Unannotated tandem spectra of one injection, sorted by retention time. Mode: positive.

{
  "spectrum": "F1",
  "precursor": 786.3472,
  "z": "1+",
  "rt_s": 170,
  "mass_to_charge": [341.1722,343.1549,364.1512,366.1672,384.1761,385.1616,399.1768,424.1727,442.1827,443.1734],
  "rel": [55,6,7,43,6,19,38,100,56,6]
}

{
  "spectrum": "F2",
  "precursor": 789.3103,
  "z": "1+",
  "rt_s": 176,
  "mass_to_charge": [367.1527,385.1616,401.1572,401.2552,402.1581,429.1514,445.1458,701.3256,745.3176,789.3094],
  "rel": [5,13,100,2,2,14,8,2,4,72]
}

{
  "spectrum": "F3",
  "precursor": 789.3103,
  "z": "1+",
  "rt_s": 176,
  "mass_to_charge": [341.1728,357.1668,367.1512,385.1622,401.1575,401.2528,402.1595,445.1458],
  "rel": [5,14,3,29,100,3,6,3]
}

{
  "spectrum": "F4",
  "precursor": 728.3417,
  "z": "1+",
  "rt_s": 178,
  "mass_to_charge": [341.1721,366.1673,366.2573,367.1688,384.1771,385.1622,385.2648,386.1622,684.3477,728.3391],
  "rel": [14,100,2,3,34,66,2,3,3,69]
}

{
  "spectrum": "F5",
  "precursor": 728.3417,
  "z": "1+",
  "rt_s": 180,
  "mass_to_charge": [225.1263,297.1814,307.1306,323.1605,341.1713,342.1757,366.1671,367.1722,384.1771,385.1616],
  "rel": [5,3,5,3,78,6,100,4,32,27]
}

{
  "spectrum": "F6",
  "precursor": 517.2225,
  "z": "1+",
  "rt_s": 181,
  "mass_to_charge": [69.0324,83.0487,84.0513,181.0829,182.0847,186.2213,187.0934,194.0853,291.1241,417.1509],
  "rel": [4,26,4,100,5,5,4,5,13,23]
}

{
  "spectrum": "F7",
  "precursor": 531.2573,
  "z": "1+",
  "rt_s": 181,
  "mass_to_charge": [83.0098,125.0569,157.1007,179.0830,249.0887,267.0992,281.1512,341.1728,369.1673,531.2557],
  "rel": [10,53,7,33,51,14,10,100,14,11]
}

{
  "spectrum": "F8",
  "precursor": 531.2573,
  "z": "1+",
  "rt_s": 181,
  "mass_to_charge": [83.0099,125.0570,142.0778,157.1010,179.0826,249.0884,267.0999,281.1518,341.1723,369.1675],
  "rel": [33,100,5,50,37,77,6,6,16,10]
}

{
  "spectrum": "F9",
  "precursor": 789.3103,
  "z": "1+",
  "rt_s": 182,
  "mass_to_charge": [341.1714,367.1503,385.1624,401.1572,445.1465,445.2513,446.1498,745.3228,789.3090],
  "rel": [3,2,8,42,100,2,3,5,77]
}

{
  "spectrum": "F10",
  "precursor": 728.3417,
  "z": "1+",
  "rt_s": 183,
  "mass_to_charge": [91.0532,109.1013,341.1712,366.1669,367.1736,384.1779,385.1625,501.3922,685.3427,728.3400],
  "rel": [3,3,13,93,6,14,100,4,5,55]
}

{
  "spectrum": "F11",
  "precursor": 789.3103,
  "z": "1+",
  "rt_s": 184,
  "mass_to_charge": [341.1715,367.1510,385.1631,386.1664,401.1569,427.1356,445.1477,446.1502,745.3181,789.3094],
  "rel": [4,4,19,2,22,4,100,3,4,78]
}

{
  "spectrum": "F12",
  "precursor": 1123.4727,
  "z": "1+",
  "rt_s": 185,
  "mass_to_charge": [517.2053,518.2085,629.2576,1123.4705],
  "rel": [100,4,25,13]
}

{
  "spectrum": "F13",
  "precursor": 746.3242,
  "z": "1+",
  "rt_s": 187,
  "mass_to_charge": [140.0676,341.1725,342.1759,357.1653,385.1613,386.1645,401.1571,402.1605,402.2595,403.1620],
  "rel": [13,17,13,3,4,3,97,100,3,6]
}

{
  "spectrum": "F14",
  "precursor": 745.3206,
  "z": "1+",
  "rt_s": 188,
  "mass_to_charge": [341.1742,357.1653,385.1626,401.1570,401.2618,402.1586,701.3282,745.3195],
  "rel": [3,3,14,100,3,7,3,94]
}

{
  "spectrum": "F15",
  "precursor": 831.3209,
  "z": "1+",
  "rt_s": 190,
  "mass_to_charge": [367.1510,381.1671,385.1621,399.1776,429.1524,430.1544,443.1680,444.1687,787.3286,831.3202],
  "rel": [7,25,24,25,100,3,62,3,8,71]
}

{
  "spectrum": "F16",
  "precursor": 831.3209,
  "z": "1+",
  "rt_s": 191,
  "mass_to_charge": [339.1566,341.1726,367.1510,381.1680,385.1626,385.2601,386.1667,399.1780,429.1519,443.1673],
  "rel": [4,4,8,10,100,3,5,74,18,11]
}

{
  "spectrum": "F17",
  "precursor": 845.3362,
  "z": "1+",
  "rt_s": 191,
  "mass_to_charge": [381.1666,399.1773,443.1680,443.2747,444.1700,801.3455,845.3350],
  "rel": [19,27,100,4,2,4,37]
}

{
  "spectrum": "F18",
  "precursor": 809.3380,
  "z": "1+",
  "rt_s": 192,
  "mass_to_charge": [283.1323,285.1481,301.1424,311.1274,315.1580,329.1380,343.1533,357.1329,371.1483,375.1791],
  "rel": [92,57,20,55,43,30,22,100,37,31]
}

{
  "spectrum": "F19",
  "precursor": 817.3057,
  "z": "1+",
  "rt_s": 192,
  "mass_to_charge": [367.1504,385.1615,429.1514,430.1549,773.3124,817.3038],
  "rel": [11,26,100,3,4,40]
}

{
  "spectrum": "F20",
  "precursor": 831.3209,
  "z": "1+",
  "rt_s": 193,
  "mass_to_charge": [367.1513,381.1671,385.1626,399.1775,429.1523,430.1546,443.1677,444.1704,787.3282,831.3203],
  "rel": [6,17,22,20,100,3,54,2,6,67]
}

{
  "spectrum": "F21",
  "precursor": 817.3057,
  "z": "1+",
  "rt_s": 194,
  "mass_to_charge": [367.1516,385.1620,429.1519,430.1559,773.3127,817.3037],
  "rel": [10,32,100,3,6,53]
}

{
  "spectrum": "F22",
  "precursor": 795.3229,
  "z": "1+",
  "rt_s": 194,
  "mass_to_charge": [283.1326,285.1479,301.1431,311.1283,315.1589,329.1388,357.1336,361.1643,389.1595,795.3203],
  "rel": [49,15,22,7,25,20,100,32,57,23]
}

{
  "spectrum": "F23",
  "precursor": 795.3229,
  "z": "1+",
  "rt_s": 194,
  "mass_to_charge": [269.1177,283.1327,285.1486,301.1432,311.1273,315.1591,329.1383,357.1335,361.1645,389.1603],
  "rel": [6,71,16,18,17,19,21,100,5,7]
}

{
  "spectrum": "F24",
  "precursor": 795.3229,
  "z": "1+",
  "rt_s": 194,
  "mass_to_charge": [209.0964,241.1223,255.1370,269.1167,283.1328,285.1483,311.1275,315.1238,329.1382,357.1335],
  "rel": [19,24,21,50,100,22,19,15,26,21]
}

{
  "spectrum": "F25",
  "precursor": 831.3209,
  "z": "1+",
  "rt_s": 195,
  "mass_to_charge": [367.1512,381.1660,385.1622,399.1785,429.1519,430.1553,443.1688,444.1725,787.3264,831.3194],
  "rel": [6,16,29,21,100,5,48,4,11,66]
}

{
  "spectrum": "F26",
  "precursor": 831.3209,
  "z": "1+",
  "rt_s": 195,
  "mass_to_charge": [339.1557,367.1519,381.1654,385.1622,385.2609,386.1650,399.1780,400.1788,429.1505,443.1671],
  "rel": [3,10,14,100,3,5,67,2,16,10]
}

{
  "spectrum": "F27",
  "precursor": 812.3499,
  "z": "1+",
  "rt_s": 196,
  "mass_to_charge": [283.1324,285.1481,301.1433,315.1578,329.1369,357.1333,361.1644,389.1585,795.3208,812.3457],
  "rel": [33,9,12,22,22,90,48,71,100,29]
}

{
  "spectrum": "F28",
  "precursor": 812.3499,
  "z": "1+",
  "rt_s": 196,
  "mass_to_charge": [283.1323,285.1480,301.1418,311.1260,315.1590,317.1741,329.1379,357.1333,361.1639,389.1588],
  "rel": [52,15,17,13,28,6,16,100,16,17]
}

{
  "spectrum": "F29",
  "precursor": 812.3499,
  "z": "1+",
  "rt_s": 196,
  "mass_to_charge": [241.1212,251.1054,269.1171,283.1327,285.1474,311.1271,315.1236,315.1595,329.1380,357.1331],
  "rel": [16,15,31,100,26,26,15,15,22,41]
}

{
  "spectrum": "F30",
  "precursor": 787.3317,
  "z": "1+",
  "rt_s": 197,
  "mass_to_charge": [341.1722,381.1673,385.1623,386.1650,399.1781,443.1677,444.1704,743.3391,787.3298],
  "rel": [15,15,100,3,23,60,2,5,49]
}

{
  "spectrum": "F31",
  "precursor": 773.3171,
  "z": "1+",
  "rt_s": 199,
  "mass_to_charge": [341.1727,367.1522,385.1621,386.1662,429.1526,729.3233,773.3147],
  "rel": [2,1,18,1,11,2,100]
}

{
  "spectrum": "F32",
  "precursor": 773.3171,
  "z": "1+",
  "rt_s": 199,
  "mass_to_charge": [341.1728,367.1519,385.1623,386.1654,429.1521,430.1548,729.3236,773.3140],
  "rel": [14,7,100,4,71,2,3,46]
}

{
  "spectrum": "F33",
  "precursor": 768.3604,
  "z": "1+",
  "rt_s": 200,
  "mass_to_charge": [271.1689,283.1319,285.1472,315.1588,317.1747,345.1693,357.1326,361.1639,389.1594,768.3589],
  "rel": [100,18,9,16,47,78,50,18,62,90]
}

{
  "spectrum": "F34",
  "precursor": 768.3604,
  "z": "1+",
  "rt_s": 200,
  "mass_to_charge": [271.1692,283.1320,285.1477,299.1640,301.1428,313.1430,315.1584,317.1746,345.1691,357.1330],
  "rel": [100,23,11,9,11,13,9,21,26,50]
}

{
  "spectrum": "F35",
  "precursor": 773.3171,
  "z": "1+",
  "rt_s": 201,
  "mass_to_charge": [297.1822,341.1722,342.1758,367.1510,385.1624,386.1654,429.1522],
  "rel": [4,58,2,7,100,5,10]
}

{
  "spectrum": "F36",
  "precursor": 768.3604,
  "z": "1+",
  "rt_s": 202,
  "mass_to_charge": [211.1474,271.1692,283.1324,301.1437,313.1440,315.1589,317.1745,329.1378,345.1700,357.1331],
  "rel": [8,100,22,9,14,9,30,12,34,50]
}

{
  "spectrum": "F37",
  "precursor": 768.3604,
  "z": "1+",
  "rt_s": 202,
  "mass_to_charge": [197.1317,211.1478,239.1430,269.1176,271.1693,283.1323,285.1490,313.1441,329.1382,357.1324],
  "rel": [42,90,46,40,100,85,22,22,19,19]
}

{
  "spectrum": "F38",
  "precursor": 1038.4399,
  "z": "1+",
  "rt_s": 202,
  "mass_to_charge": [83.0489,193.0835,195.0991,291.1223,292.1263,431.1675,529.2045,530.2073,531.2195,532.2240],
  "rel": [54,67,100,44,18,28,26,22,57,23]
}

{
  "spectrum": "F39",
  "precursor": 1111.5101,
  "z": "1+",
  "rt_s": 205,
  "mass_to_charge": [83.0489,195.0988,291.1223,431.1671,443.2033,503.2256,531.2203,532.2231,543.2569,603.2772],
  "rel": [21,83,31,28,7,5,100,4,10,44]
}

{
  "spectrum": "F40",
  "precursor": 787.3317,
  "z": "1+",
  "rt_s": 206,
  "mass_to_charge": [297.1822,321.1462,339.1560,341.1722,342.1750,381.1668,385.1626,399.1777,400.1793,443.1673],
  "rel": [6,3,3,100,4,10,33,93,3,12]
}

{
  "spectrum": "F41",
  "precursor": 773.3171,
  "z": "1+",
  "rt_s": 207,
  "mass_to_charge": [341.1722,367.1513,385.1621,386.1665,429.1525,430.1552,729.3240,773.3148],
  "rel": [14,6,100,4,53,2,4,81]
}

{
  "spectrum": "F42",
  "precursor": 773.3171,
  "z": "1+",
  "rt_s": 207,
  "mass_to_charge": [297.1815,341.1723,342.1755,367.1512,385.1624,386.1663,429.1522],
  "rel": [4,67,2,7,100,4,12]
}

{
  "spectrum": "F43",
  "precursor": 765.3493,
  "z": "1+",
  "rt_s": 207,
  "mass_to_charge": [197.1325,211.1475,225.1269,239.1431,271.1320,271.1689,283.1321,285.1484,311.1269,313.1439],
  "rel": [51,82,33,96,49,100,47,79,25,66]
}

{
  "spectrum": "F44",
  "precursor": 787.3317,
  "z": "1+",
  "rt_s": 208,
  "mass_to_charge": [341.1718,381.1666,385.1622,385.2587,386.1638,399.1775,443.1673,743.3398,787.3294],
  "rel": [13,14,100,3,3,20,36,4,78]
}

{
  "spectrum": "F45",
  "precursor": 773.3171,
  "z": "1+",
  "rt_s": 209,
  "mass_to_charge": [297.1816,341.1724,342.1755,367.1518,385.1626,386.1653,429.1526],
  "rel": [3,62,3,6,100,4,12]
}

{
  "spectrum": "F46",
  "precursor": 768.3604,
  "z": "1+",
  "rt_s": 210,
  "mass_to_charge": [271.1691,283.1321,285.1476,301.1429,313.1430,315.1581,317.1751,329.1388,345.1684,357.1334],
  "rel": [81,37,15,14,71,21,19,16,25,100]
}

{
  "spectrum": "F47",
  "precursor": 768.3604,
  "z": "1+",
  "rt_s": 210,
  "mass_to_charge": [197.1322,211.1474,239.1427,269.1171,271.1318,271.1688,283.1320,285.1483,313.1429,357.1340],
  "rel": [42,42,77,38,32,93,100,83,51,31]
}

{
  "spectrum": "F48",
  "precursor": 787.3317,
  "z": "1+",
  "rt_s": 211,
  "mass_to_charge": [297.1809,321.1457,339.1567,341.1724,342.1734,381.1656,385.1617,386.1625,399.1771,443.1661],
  "rel": [9,10,5,100,8,10,44,4,83,12]
}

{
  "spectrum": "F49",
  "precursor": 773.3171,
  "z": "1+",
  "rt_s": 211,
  "mass_to_charge": [341.1720,367.1513,385.1618,386.1673,429.1516,430.1555,729.3250,773.3143],
  "rel": [12,8,100,5,50,2,7,84]
}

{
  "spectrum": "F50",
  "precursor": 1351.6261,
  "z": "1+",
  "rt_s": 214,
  "mass_to_charge": [341.1723,385.1623,386.1659,685.3336,729.3247,730.3275],
  "rel": [14,100,2,4,83,5]
}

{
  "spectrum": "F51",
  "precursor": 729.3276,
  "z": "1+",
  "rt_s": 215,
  "mass_to_charge": [341.1725,385.1629,386.1657,685.3342,729.3253],
  "rel": [25,100,4,4,46]
}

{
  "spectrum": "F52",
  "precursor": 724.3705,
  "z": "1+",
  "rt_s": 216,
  "mass_to_charge": [211.1477,239.1430,271.1696,272.1725,273.1857,285.1492,299.1643,313.1435,317.1750,345.1699],
  "rel": [8,9,100,4,3,4,9,22,20,27]
}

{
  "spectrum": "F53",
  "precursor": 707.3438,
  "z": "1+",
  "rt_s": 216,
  "mass_to_charge": [197.1322,211.1480,212.1512,239.1433,243.1372,257.1541,271.1324,271.1695,285.1491,313.1443],
  "rel": [37,100,6,46,6,7,6,79,13,9]
}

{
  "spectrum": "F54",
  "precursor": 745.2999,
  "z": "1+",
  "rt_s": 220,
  "mass_to_charge": [57.0688,357.1456,358.1485,401.1360,401.2358,402.1373,657.3182,701.3060,702.3128,745.2986],
  "rel": [2,25,2,100,3,5,9,13,6,97]
}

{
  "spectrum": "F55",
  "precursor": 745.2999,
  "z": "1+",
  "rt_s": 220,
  "mass_to_charge": [155.0092,198.1348,357.1472,358.1438,383.1207,401.1360,401.2137,402.1377,647.4908,657.3187],
  "rel": [6,4,41,5,4,100,4,16,5,4]
}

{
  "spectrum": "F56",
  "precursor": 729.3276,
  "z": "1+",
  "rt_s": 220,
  "mass_to_charge": [341.1724,385.1627,386.1655,685.3335,729.3249],
  "rel": [25,100,4,3,84]
}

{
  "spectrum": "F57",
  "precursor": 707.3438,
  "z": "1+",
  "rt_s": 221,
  "mass_to_charge": [211.1480,239.1433,271.1690,285.1476,299.1635,313.1437,317.1746,327.1580,345.1689,365.2299],
  "rel": [13,15,100,13,14,76,11,8,10,28]
}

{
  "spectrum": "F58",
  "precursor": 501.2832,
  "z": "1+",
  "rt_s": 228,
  "mass_to_charge": [251.1042,251.1850,252.1069,269.1143,279.1067,339.1554,357.1668,358.1718,365.2291,501.2817],
  "rel": [87,2,3,12,3,3,100,4,4,73]
}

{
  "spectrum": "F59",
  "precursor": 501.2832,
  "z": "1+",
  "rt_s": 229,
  "mass_to_charge": [83.0488,183.1156,225.1236,251.1040,251.1853,252.1084,269.1147,277.1090,357.1663,501.2834],
  "rel": [5,5,4,100,2,4,52,3,46,3]
}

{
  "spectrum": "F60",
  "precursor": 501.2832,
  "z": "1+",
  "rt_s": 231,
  "mass_to_charge": [71.0484,83.0492,183.1161,225.1232,251.1048,252.1077,269.1146,357.1664,358.1698,401.1564],
  "rel": [4,18,7,5,100,8,31,56,3,11]
}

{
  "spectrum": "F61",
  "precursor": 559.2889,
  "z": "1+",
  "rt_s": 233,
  "mass_to_charge": [83.0081,111.0407,179.0827,223.1050,249.0871,267.0987,267.1367,327.1547,355.1487,559.2881],
  "rel": [11,24,38,6,34,21,10,100,11,19]
}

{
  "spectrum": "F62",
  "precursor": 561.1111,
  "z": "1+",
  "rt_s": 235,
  "mass_to_charge": [43.0182,43.0351,67.0526,75.0423,209.0352,315.0123,323.1492,489.2941,543.3543,561.1049],
  "rel": [100,14,10,27,44,100,23,55,44,84]
}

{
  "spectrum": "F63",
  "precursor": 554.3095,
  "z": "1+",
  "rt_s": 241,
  "mass_to_charge": [83.0459,205.0463,210.1427,245.1149,333.0804,358.1532,407.2105,417.1756,418.1843,554.3090],
  "rel": [5,4,4,3,5,6,5,84,17,100]
}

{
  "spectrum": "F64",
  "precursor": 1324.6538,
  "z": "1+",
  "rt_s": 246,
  "mass_to_charge": [613.2968,615.0134,673.1544,673.3174,673.4371,674.3209,675.3239,676.3259,678.2705,1324.6506],
  "rel": [2,2,3,79,2,96,5,4,2,100]
}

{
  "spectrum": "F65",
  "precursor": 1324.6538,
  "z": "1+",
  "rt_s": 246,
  "mass_to_charge": [347.1614,388.1434,513.2457,514.2495,613.2961,614.3002,673.3182,674.3214,674.4426,675.3218],
  "rel": [4,4,10,5,11,11,80,100,4,6]
}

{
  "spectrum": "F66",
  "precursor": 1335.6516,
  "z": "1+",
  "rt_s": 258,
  "mass_to_charge": [83.0482,215.1058,231.0980,369.1306,525.2449,585.2644,625.2977,673.3196,685.3188,686.3230],
  "rel": [5,4,5,5,6,9,13,80,100,16]
}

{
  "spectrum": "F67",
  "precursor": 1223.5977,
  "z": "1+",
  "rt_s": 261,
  "mass_to_charge": [83.0490,237.1441,291.1225,473.2139,573.2668,574.2748,613.2971,651.0393,673.3203,835.2769],
  "rel": [14,39,32,12,100,4,5,5,24,5]
}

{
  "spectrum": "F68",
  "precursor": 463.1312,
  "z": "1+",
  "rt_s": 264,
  "mass_to_charge": [149.0441,207.0312,223.0636,224.0639,281.0511,297.0823,341.0187,355.0696,371.1007,429.0900],
  "rel": [25,8,100,6,67,68,8,30,34,5]
}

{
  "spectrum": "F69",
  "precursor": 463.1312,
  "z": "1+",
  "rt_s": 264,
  "mass_to_charge": [73.0463,149.0444,207.0317,223.0631,266.9983,281.0512,281.1141,297.0820,341.0167,355.0701],
  "rel": [12,13,29,65,14,100,4,5,5,24]
}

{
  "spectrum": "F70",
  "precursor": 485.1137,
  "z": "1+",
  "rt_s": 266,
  "mass_to_charge": [110.9881,133.0125,147.1174,184.9855,186.2197,265.0675,265.0971,268.0220,284.0428,285.0429],
  "rel": [66,49,70,79,70,66,16,16,23,100]
}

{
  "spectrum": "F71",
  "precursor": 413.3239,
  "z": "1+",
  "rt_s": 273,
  "mass_to_charge": [83.0485,83.0986,143.0837,217.1014,217.1831,278.8127,354.2178,413.3276],
  "rel": [90,6,83,54,2,21,39,100]
}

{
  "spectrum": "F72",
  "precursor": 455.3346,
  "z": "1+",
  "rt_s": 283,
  "mass_to_charge": [69.0679,69.0919,81.0702,109.0994,112.0489,112.0828,112.1377,193.0846,294.7047,364.3981],
  "rel": [100,10,59,9,89,8,3,23,24,25]
}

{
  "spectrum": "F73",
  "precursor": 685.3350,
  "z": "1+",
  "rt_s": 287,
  "mass_to_charge": [341.1677,385.1618,487.3403,525.3494,573.4884,635.3604,641.3443,641.4252,681.5619,685.3345],
  "rel": [13,69,6,4,14,6,10,4,3,100]
}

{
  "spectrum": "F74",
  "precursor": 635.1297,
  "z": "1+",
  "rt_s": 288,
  "mass_to_charge": [60.0423,81.0115,151.0375,162.9947,198.0486,223.2038,284.0419,481.0939,494.3839,635.1273],
  "rel": [17,30,24,29,48,30,24,16,25,100]
}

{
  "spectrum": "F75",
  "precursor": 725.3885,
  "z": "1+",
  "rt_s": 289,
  "mass_to_charge": [93.0688,204.0367,248.0286,249.0360,357.1674,383.1471,401.1564,513.2419,572.2595,725.3865],
  "rel": [10,10,100,15,15,45,44,13,68,36]
}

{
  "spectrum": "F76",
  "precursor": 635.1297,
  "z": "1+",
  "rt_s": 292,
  "mass_to_charge": [140.0662,198.9700,207.0137,209.1170,306.3689,370.4045,527.1050,527.1761,527.2305,635.1317],
  "rel": [19,31,2,7,3,7,35,3,2,100]
}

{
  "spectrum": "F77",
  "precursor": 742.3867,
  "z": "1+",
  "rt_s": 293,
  "mass_to_charge": [248.0288,249.0345,325.2352,326.2406,347.2194,348.2225,418.1546,473.2870,474.2895,573.2587],
  "rel": [22,18,21,26,46,9,11,38,100,10]
}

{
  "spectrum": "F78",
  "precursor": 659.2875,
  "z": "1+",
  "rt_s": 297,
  "mass_to_charge": [69.0453,399.1788,495.3658,505.9880,561.3776,561.4871,593.2582,626.1766,641.4394,659.2875],
  "rel": [5,2,6,6,6,8,6,3,3,100]
}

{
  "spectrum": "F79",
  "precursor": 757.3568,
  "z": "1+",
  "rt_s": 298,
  "mass_to_charge": [184.0724,401.0995,433.1835,588.2275,589.2426,689.1051,725.3253,726.3377,739.3455,757.3566],
  "rel": [24,7,3,6,2,2,14,2,2,100]
}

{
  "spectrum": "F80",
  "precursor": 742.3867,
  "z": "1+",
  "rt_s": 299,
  "mass_to_charge": [248.0294,249.0347,325.2371,341.1348,347.2184,385.1255,386.1292,573.2650,666.3693,710.3613],
  "rel": [61,21,17,17,27,51,56,27,24,100]
}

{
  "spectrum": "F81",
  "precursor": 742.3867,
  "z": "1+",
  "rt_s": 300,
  "mass_to_charge": [102.0912,184.0732,570.4598,572.2551,573.2643,666.3699,697.4229,698.4263,710.3562,742.3830],
  "rel": [3,2,2,3,2,2,3,9,27,100]
}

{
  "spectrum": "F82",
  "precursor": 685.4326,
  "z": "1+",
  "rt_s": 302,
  "mass_to_charge": [95.0857,121.0631,230.0177,340.1755,341.1022,389.2294,506.3318,521.3804,576.3654,685.4268],
  "rel": [21,14,19,16,17,21,19,100,16,52]
}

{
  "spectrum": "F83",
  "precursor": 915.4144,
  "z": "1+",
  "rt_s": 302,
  "mass_to_charge": [73.0262,84.9560,385.1666,429.1520,429.2737,465.2592,527.2601,869.5417,871.4194,915.4161],
  "rel": [2,1,5,18,2,6,10,3,4,100]
}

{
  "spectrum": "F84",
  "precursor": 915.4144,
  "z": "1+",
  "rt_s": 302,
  "mass_to_charge": [385.1611,429.1520,429.8297,465.2617,483.2715,519.3288,527.2608,567.3516,871.4254,915.4155],
  "rel": [8,100,3,37,7,4,25,3,6,81]
}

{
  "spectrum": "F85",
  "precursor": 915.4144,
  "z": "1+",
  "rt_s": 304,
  "mass_to_charge": [368.1542,385.1640,429.1521,430.1529,465.2596,483.2724,495.3191,527.2644,871.4246,915.4146],
  "rel": [4,20,100,4,33,13,3,30,4,74]
}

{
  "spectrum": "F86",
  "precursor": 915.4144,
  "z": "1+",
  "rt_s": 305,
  "mass_to_charge": [341.1713,367.1474,385.1629,429.1533,465.2609,466.2653,483.2716,505.3913,527.2628,827.5051],
  "rel": [4,5,100,24,19,7,64,5,5,3]
}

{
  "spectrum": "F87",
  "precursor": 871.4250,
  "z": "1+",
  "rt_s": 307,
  "mass_to_charge": [341.1724,385.1628,385.2561,386.1678,465.2612,483.2703,527.2635,827.4299,871.4249],
  "rel": [14,100,3,2,36,14,37,6,58]
}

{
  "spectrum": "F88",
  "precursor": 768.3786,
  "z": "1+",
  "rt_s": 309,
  "mass_to_charge": [205.1936,211.1096,313.2728,442.1846,443.1854,444.1412,444.1863,445.1942,694.4393,768.3705],
  "rel": [5,6,5,25,45,67,23,4,5,100]
}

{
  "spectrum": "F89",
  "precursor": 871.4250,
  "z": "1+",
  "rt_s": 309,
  "mass_to_charge": [341.1713,385.1628,385.2621,386.1631,465.2605,483.2738,527.2610,827.4257,853.4813,871.4217],
  "rel": [13,100,2,5,33,19,57,11,3,44]
}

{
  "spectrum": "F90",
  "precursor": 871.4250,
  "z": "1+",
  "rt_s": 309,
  "mass_to_charge": [211.1460,283.0179,341.1732,385.1624,415.2213,465.2595,483.2715,484.2756,527.2610,629.4705],
  "rel": [3,7,77,34,3,24,100,3,18,4]
}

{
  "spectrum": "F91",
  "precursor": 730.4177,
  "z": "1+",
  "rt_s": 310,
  "mass_to_charge": [283.1332,300.1595,360.1808,371.1495,388.1748,389.1783,568.4945,600.5063,712.4531,730.4267],
  "rel": [19,26,93,12,100,17,19,15,10,37]
}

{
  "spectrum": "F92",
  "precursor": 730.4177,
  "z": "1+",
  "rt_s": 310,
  "mass_to_charge": [283.1325,296.1314,300.1598,325.2361,328.1555,360.1825,388.1743,550.4879,686.3725,713.4571],
  "rel": [100,23,67,36,14,78,11,15,11,16]
}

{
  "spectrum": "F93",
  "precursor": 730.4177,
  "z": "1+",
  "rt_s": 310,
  "mass_to_charge": [165.0717,199.1309,225.1295,241.1218,276.1989,283.1317,300.1610,325.2364,326.1422,328.1552],
  "rel": [20,24,21,40,20,100,50,19,20,27]
}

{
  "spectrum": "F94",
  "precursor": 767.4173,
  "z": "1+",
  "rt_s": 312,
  "mass_to_charge": [99.1139,153.1240,163.1098,228.1294,325.2381,442.1833,443.1292,443.1870,443.2930,767.4160],
  "rel": [2,2,2,2,11,94,8,100,2,50]
}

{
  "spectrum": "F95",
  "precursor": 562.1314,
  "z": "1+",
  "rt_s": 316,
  "mass_to_charge": [64.9752,109.1015,109.1473,273.1832,273.2714,273.2963,516.3260,516.3637,562.1339],
  "rel": [14,36,2,40,1,1,14,4,100]
}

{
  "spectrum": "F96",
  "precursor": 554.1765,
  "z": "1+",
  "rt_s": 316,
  "mass_to_charge": [73.0462,207.0311,223.0635,266.9980,281.0508,297.0817,341.0177,355.0697,356.0696,371.1012],
  "rel": [9,4,41,10,17,9,4,100,5,37]
}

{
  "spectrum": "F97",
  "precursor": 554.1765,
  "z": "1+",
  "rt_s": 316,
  "mass_to_charge": [73.0463,147.0648,207.0318,223.0633,250.9678,265.0189,266.9991,281.0508,282.0523,355.0688],
  "rel": [100,7,79,25,5,8,75,66,5,13]
}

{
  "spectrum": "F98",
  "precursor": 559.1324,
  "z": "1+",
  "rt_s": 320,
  "mass_to_charge": [69.0686,83.0485,86.8740,95.0831,209.0418,268.8694,325.1374,427.1967,460.7719,559.1319],
  "rel": [51,8,7,32,51,9,13,8,13,100]
}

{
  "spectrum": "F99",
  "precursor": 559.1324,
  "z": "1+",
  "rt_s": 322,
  "mass_to_charge": [46.0640,67.0158,68.0552,205.0106,205.0448,285.0433,285.8083,331.8725,399.0639,438.9760],
  "rel": [60,32,34,100,7,76,16,5,40,4]
}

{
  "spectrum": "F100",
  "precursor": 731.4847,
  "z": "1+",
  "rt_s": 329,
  "mass_to_charge": [135.1143,193.0509,232.0954,299.0585,312.1648,325.2389,344.1866,355.0621,371.1026,731.4837],
  "rel": [2,3,2,2,3,2,38,1,4,100]
}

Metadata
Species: Thapsia garganica
Preparation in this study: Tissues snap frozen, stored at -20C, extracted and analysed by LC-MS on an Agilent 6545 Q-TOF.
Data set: Thapsia Chemical Defense
